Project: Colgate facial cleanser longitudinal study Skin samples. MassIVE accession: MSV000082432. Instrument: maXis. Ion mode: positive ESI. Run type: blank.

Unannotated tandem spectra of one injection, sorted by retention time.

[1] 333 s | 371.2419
(371.238,100);(369.271,12);(369.225,12);(351.297,11);(349.161,10);(337.232,10);(335.180,11);(293.199,11);(292.190,12);(277.181,15);(235.172,13);(235.094,15);(215.124,16);(207.176,17);(189.112,17);(165.131,15);(165.086,10);(139.038,14);(113.096,11);(113.061,19);(111.076,10);(97.105,9).

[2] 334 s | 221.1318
(221.132,100);(193.091,11);(144.086,9);(143.091,13);(106.071,18).

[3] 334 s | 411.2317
(411.231,100);(409.214,14);(397.300,12);(336.222,10);(335.224,13);(331.219,11);(329.191,13);(298.193,10);(275.172,10);(267.154,10);(251.168,11);(244.212,16);(229.051,9);(211.132,10);(192.007,15);(155.104,14);(149.095,17);(143.111,17);(123.038,14);(121.071,18);(115.077,22);(111.080,16).

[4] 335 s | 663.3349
(663.331,100);(661.397,14);(660.440,4);(631.340,4);(489.353,4);(475.222,9);(437.231,4);(391.213,4);(361.199,3);(281.089,4);(274.141,4);(250.117,3);(249.110,11);(237.131,4);(230.144,3);(229.132,5);(205.119,4);(185.089,4);(171.118,7);(157.104,4);(153.085,4);(126.098,4).

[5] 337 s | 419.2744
(419.275,100);(417.260,16);(402.220,11);(400.292,7);(387.252,9);(373.212,16);(367.287,7);(305.208,7);(291.193,8);(278.193,7);(235.102,12);(227.127,9);(209.144,10);(199.148,9);(189.131,9);(179.142,8);(171.136,7);(169.118,8);(149.097,8);(139.071,8);(109.066,8);(81.066,9).

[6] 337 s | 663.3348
(663.336,100);(661.397,40);(661.311,27);(660.369,14);(625.397,21);(475.233,20);(437.210,16);(404.258,18);(335.180,16);(290.108,17);(281.135,17);(275.211,18);(265.137,18);(249.107,26);(246.157,17);(231.101,15);(228.125,14);(207.134,15);(193.120,17);(183.069,16);(171.124,20);(161.059,15).

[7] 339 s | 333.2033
(333.202,100);(331.211,12);(317.207,8);(315.190,5);(313.263,11);(299.149,6);(295.233,9);(291.159,6);(286.230,9);(279.228,9);(261.208,7);(243.089,5);(229.070,9);(217.118,7);(199.144,8);(189.127,9);(168.976,6);(167.069,9);(149.056,6);(125.102,10);(111.076,5);(109.061,7).

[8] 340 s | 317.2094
(317.213,100);(315.235,14);(301.211,10);(300.198,15);(299.204,20);(288.036,3);(259.142,11);(225.188,15);(187.037,6);(185.151,5);(185.064,18);(159.140,21);(151.060,13);(149.101,5);(149.083,3);(149.059,30);(135.116,16);(118.089,26);(107.071,9).

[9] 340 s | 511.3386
(511.337,100);(509.337,13);(509.276,11);(493.380,15);(430.281,9);(365.259,10);(327.203,8);(310.117,10);(277.188,11);(276.244,8);(267.119,9);(254.142,11);(247.895,7);(239.163,9);(227.186,8);(199.152,13);(183.114,8);(165.121,8);(165.094,11);(163.114,9);(155.112,11);(137.135,9).

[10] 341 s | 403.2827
(403.279,100);(401.731,3);(401.281,10);(401.220,3);(401.190,3);(385.266,13);(363.176,3);(329.247,3);(327.230,3);(315.237,3);(297.093,3);(293.246,4);(267.086,4);(251.134,3);(245.159,4);(245.107,3);(243.169,3);(236.087,3);(211.164,3);(210.141,3);(203.107,4);(123.078,4).

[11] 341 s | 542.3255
(542.333,70);(540.279,45);(527.385,44);(483.251,100);(471.268,42);(451.930,42);(445.277,58);(351.249,48);(307.257,44);(276.189,45);(269.137,42);(233.126,51);(213.158,50);(208.170,44);(193.164,57);(189.155,51);(185.138,58);(167.149,47);(155.073,41);(151.109,67);(111.114,41);(104.103,47).

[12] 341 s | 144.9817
(144.981,100);(121.966,43);(103.960,9).

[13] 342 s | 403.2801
(403.277,100);(401.270,15);(386.287,8);(385.254,9);(383.204,8);(379.123,5);(350.148,2);(336.284,5);(317.164,3);(297.208,5);(291.264,5);(287.164,5);(241.072,4);(240.087,3);(233.113,6);(219.170,7);(216.131,5);(215.083,2);(189.105,7);(183.099,5);(110.106,5);(99.045,5).

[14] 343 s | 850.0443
(850.048,28);(848.469,11);(847.514,9);(809.012,20);(808.001,100);(695.980,10);(675.964,20);(543.990,6);(460.999,6);(441.202,5);(320.993,6);(319.931,8);(317.930,6);(299.926,13);(229.138,5);(227.923,5);(223.102,5);(209.110,11);(159.099,5);(137.135,9);(123.036,7);(109.106,6).

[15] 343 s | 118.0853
(118.086,100).

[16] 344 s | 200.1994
(183.112,37);(181.086,100);(111.082,60);(97.103,54);(95.083,55).

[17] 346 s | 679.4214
(679.419,100);(677.387,15);(676.400,3);(661.488,4);(492.331,7);(491.316,15);(477.325,3);(467.242,3);(459.304,2);(402.228,3);(363.202,4);(359.213,2);(315.122,3);(265.181,2);(262.223,2);(249.160,3);(209.137,3);(207.137,2);(192.104,3);(179.082,2);(143.108,3);(89.058,3).

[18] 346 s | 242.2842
(242.281,100);(225.181,11);(219.007,10);(207.133,6);(205.191,6);(189.083,5);(185.080,8);(181.084,6).

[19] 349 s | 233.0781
(233.080,100);(193.082,14);(190.134,12);(174.037,9);(165.129,9);(93.072,15).

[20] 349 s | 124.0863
(124.085,100);(105.936,7);(91.054,25).

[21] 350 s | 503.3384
(503.338,100);(501.373,17);(501.311,50);(501.265,17);(487.329,16);(483.331,21);(387.248,39);(369.255,16);(342.203,15);(313.168,19);(283.221,14);(265.173,15);(245.045,17);(229.171,15);(221.079,15);(219.181,15);(207.181,15);(193.120,14);(186.137,18);(147.120,15);(111.044,19);(91.053,20).

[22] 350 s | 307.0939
(305.302,22);(305.239,23);(305.163,24);(291.198,100);(291.159,11);(265.101,22);(245.108,36);(242.122,24);(219.212,24);(205.159,18);(189.110,22);(183.116,32);(171.097,29);(167.105,19);(165.088,46);(163.077,74);(149.058,20);(139.076,30);(115.081,35);(93.067,23).

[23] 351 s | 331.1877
(329.203,46);(329.178,90);(315.220,90);(311.253,47);(305.211,64);(295.215,74);(279.235,67);(271.221,46);(271.136,65);(255.138,81);(253.160,68);(228.145,67);(186.094,44);(180.063,90);(179.143,97);(168.220,17);(155.036,51);(153.090,100);(149.058,49);(139.078,49);(110.100,29).

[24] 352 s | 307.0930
(307.097,100);(305.244,7);(290.155,7);(273.190,29);(272.185,11);(249.226,14);(247.157,8);(243.299,3);(228.213,6);(227.167,9);(211.175,9);(191.108,17);(175.131,8);(164.082,11);(133.103,8).

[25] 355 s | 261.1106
(261.110,100);(243.217,10);(200.206,9);(191.137,10);(109.099,10).

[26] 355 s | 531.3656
(531.358,100);(529.395,15);(529.349,84);(497.357,13);(415.277,13);(413.241,13);(384.206,14);(379.207,12);(371.242,12);(343.229,16);(315.206,15);(305.172,22);(275.160,24);(249.148,19);(233.151,15);(233.077,16);(220.038,13);(201.110,13);(182.083,13);(177.087,21);(173.123,13);(93.070,18).

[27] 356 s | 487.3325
(349.206,73);(345.200,85);(317.174,72);(297.183,76);(287.091,71);(275.209,71);(249.115,72);(233.077,84);(226.169,82);(221.110,68);(215.134,77);(207.169,72);(189.158,92);(189.124,70);(187.123,100);(177.062,71);(167.074,92);(159.081,76);(129.054,95);(123.080,88);(119.079,84);(93.065,90).

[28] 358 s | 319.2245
(319.222,100);(317.241,4);(301.260,6);(301.219,10);(266.163,2);(257.224,4);(219.210,7);(145.101,5).

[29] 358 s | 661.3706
(659.420,8);(659.376,20);(658.425,5);(643.419,7);(642.398,5);(624.440,5);(485.344,4);(467.292,4);(366.141,17);(365.137,100);(363.260,4);(319.189,9);(317.214,5);(309.173,6);(249.147,7);(245.134,4);(189.102,5);(175.115,4);(173.101,5);(152.115,5);(139.074,4).

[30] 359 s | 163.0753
(163.075,100);(106.033,3);(105.032,45).

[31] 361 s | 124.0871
(124.088,100);(106.033,12).

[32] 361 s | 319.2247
(317.210,25);(317.129,21);(303.283,21);(303.241,17);(301.213,100);(300.202,21);(283.226,17);(277.159,24);(277.095,24);(273.146,27);(263.119,27);(243.175,19);(242.131,24);(226.140,27);(201.158,29);(195.097,29);(194.047,19);(190.149,15);(189.082,20);(150.072,15);(149.135,32);(149.096,35).

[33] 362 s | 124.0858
(124.371,4);(124.088,100);(124.044,13);(123.105,10).

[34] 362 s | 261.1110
(245.132,100);(243.152,99);(230.986,49);(201.201,74);(200.199,61);(171.079,57);(119.089,69).

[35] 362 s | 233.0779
(233.076,100);(173.084,7);(99.044,22);(91.051,28).

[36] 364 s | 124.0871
(124.563,4);(124.153,8);(124.088,100);(123.092,25).

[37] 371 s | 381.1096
(381.110,100);(379.219,13);(365.298,9);(363.308,6);(345.306,10);(323.253,7);(321.249,16);(318.206,7);(301.207,5);(293.284,6);(283.152,12);(267.067,13);(259.156,10);(249.147,12);(212.170,12);(183.105,9);(173.131,8);(164.111,7);(157.081,10);(109.060,10);(102.068,12).

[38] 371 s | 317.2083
(317.207,100);(315.266,5);(259.243,9);(183.137,11);(150.059,12);(97.104,11).

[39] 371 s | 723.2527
(721.420,7);(715.916,5);(709.469,4);(703.428,8);(469.336,5);(431.265,5);(383.234,6);(382.117,16);(381.107,100);(379.248,5);(366.137,5);(365.138,32);(317.209,7);(273.177,5);(250.154,5);(243.132,5);(227.120,9);(209.145,5);(184.075,40);(143.105,5);(133.090,5);(109.099,5).

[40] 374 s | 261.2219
(245.221,15);(243.224,6);(238.927,25);(209.077,7);(203.176,100);(201.160,24);(200.197,46);(179.178,24);(175.146,31);(173.137,29);(147.114,54);(121.099,7);(119.083,27);(105.069,34);(97.094,30);(95.088,24).

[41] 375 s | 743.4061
(739.488,6);(629.351,7);(587.342,5);(585.338,5);(484.363,33);(483.365,100);(451.231,7);(422.254,6);(415.242,8);(393.243,6);(385.216,5);(353.210,5);(247.197,6);(228.128,5);(227.128,14);(213.114,5);(195.139,8);(190.099,4);(189.112,17);(177.172,5);(171.101,11);(135.084,5).

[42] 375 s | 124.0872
(124.085,100);(115.966,4).

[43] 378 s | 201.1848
(201.187,100);(182.162,3);(181.152,4);(173.108,4);(169.017,2);(159.144,6);(131.094,3);(117.095,5);(116.075,3);(111.084,4);(104.080,4);(103.074,8);(102.094,4);(97.109,4);(89.059,6);(81.073,8).

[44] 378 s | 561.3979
(561.404,100);(559.349,6);(559.323,7);(558.322,3);(546.379,3);(462.236,3);(451.230,4);(447.277,3);(385.311,3);(371.254,3);(333.139,3);(323.185,3);(321.210,3);(293.203,5);(267.149,3);(251.189,3);(251.131,3);(227.127,3);(191.109,4);(183.123,4);(123.041,4);(121.104,3).

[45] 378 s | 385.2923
(385.291,100);(383.320,4);(383.292,5);(383.243,5);(368.260,3);(367.326,3);(333.278,3);(315.229,4);(309.145,3);(293.221,5);(293.186,5);(275.165,3);(263.087,5);(261.120,3);(261.042,4);(227.197,3);(212.996,5);(209.043,3);(199.155,5);(160.077,4);(105.064,4);(95.086,4).

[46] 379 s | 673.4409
(671.481,68);(671.434,100);(656.444,41);(631.412,47);(439.283,38);(434.333,40);(407.284,37);(396.212,36);(321.250,45);(312.122,46);(311.228,43);(288.199,33);(254.170,45);(249.214,37);(237.113,40);(232.107,37);(190.087,36);(189.104,40);(183.100,34);(159.125,55);(133.084,67);(93.071,53).

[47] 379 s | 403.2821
(403.283,100);(385.343,2);(385.262,3);(369.181,1);(345.192,1);(327.148,2);(275.196,2);(272.161,2);(272.087,3);(271.081,13);(243.083,6);(227.085,2);(215.103,2);(215.021,13);(203.179,1);(188.021,2);(187.112,2);(187.025,9);(169.014,6);(160.028,2);(159.033,2);(151.142,1).

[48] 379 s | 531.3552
(531.362,97);(529.342,59);(515.346,23);(513.336,100);(497.279,17);(389.242,18);(388.239,19);(387.235,69);(371.244,100);(370.231,19);(369.223,81);(343.247,66);(291.232,14);(245.136,40);(235.126,16);(227.128,59);(201.147,89);(189.114,61);(153.089,14);(127.115,19);(125.095,36);(85.104,14).

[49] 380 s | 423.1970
(423.198,100);(421.292,12);(421.245,7);(407.338,25);(370.295,5);(299.272,5);(297.242,5);(285.250,6);(279.223,7);(273.184,5);(271.185,5);(239.163,5);(239.146,5);(225.155,5);(216.185,5);(193.116,6);(179.001,5);(163.122,8);(161.081,9);(141.092,5);(135.124,9);(133.088,12).

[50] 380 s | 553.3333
(553.339,100);(551.364,13);(551.320,10);(539.411,10);(535.312,7);(375.204,6);(365.225,19);(343.248,7);(335.216,7);(309.190,8);(279.124,7);(263.215,7);(243.160,10);(231.137,6);(231.029,6);(227.126,10);(177.114,16);(171.113,11);(170.116,6);(157.088,6);(125.099,10);(122.075,8).

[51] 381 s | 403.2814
(403.279,100);(401.299,10);(401.259,28);(361.208,20);(310.106,16);(301.181,13);(287.065,11);(277.190,21);(263.165,19);(251.030,18);(243.132,16);(239.090,19);(235.095,13);(213.168,21);(191.178,23);(163.066,10);(149.098,9);(137.102,19);(119.094,21);(115.076,8);(95.089,23);(93.072,20).

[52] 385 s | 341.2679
(341.264,100);(339.240,8);(324.256,32);(323.259,90);(297.237,10);(291.218,7);(279.201,12);(247.231,8);(231.214,12);(225.111,9);(223.149,9);(219.222,9);(215.129,19);(199.167,15);(179.140,8);(173.130,10);(170.159,9);(163.073,23);(153.130,18);(143.078,9);(105.036,13);(93.069,12).

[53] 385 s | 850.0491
(850.051,53);(847.569,9);(847.520,20);(810.019,8);(809.011,33);(808.004,100);(767.480,7);(675.978,21);(583.965,10);(563.965,19);(493.310,7);(493.244,7);(473.343,12);(411.208,7);(407.315,8);(320.920,12);(309.211,8);(251.160,8);(233.083,7);(227.125,8);(207.106,7);(199.141,8).

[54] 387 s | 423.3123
(423.308,56);(408.338,44);(407.336,65);(403.279,55);(313.272,45);(302.146,40);(301.216,54);(281.235,40);(275.013,50);(264.242,78);(263.234,56);(221.067,61);(197.129,58);(195.116,46);(185.101,43);(183.133,43);(176.141,48);(175.149,100);(143.070,54);(133.103,53);(123.121,61);(93.067,80).

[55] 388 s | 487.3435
(487.348,100);(485.331,33);(485.283,30);(471.361,15);(471.298,12);(443.985,11);(405.095,12);(375.212,14);(371.275,9);(337.234,9);(295.242,10);(291.183,9);(289.247,9);(278.191,12);(267.140,9);(163.071,12);(161.099,11);(141.126,9);(125.139,10);(94.081,10);(93.065,10);(89.058,14).

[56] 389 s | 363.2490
(363.251,100);(361.234,4);(347.090,3);(345.252,6);(292.150,4);(291.206,4);(283.265,4);(235.169,8);(201.160,6);(195.117,8);(184.072,3);(177.120,6);(175.152,6);(165.094,6);(157.093,3);(155.106,7);(141.091,5);(122.102,5);(81.072,7).

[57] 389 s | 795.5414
(795.542,100);(793.442,4);(792.588,4);(757.462,2);(683.384,3);(487.268,2);(462.252,3);(435.317,2);(389.205,2);(379.220,3);(281.134,2);(227.129,2);(225.157,2);(224.153,2);(213.120,3);(212.132,2);(205.119,2);(189.167,3);(184.077,3);(149.097,3);(139.079,3);(107.087,2).

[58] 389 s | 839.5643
(839.571,100);(837.525,7);(837.477,8);(837.417,4);(836.592,6);(836.490,4);(805.466,4);(595.391,3);(539.316,3);(451.326,5);(417.224,4);(403.311,3);(393.230,3);(348.242,3);(309.137,4);(293.215,4);(246.150,4);(221.146,4);(211.139,4);(173.130,4);(161.101,4);(157.100,4).

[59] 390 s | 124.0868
(124.087,100);(123.966,21);(123.931,3).

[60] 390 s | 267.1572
(267.155,100);(265.255,8);(249.147,36);(248.246,12);(175.013,17);(157.168,19).
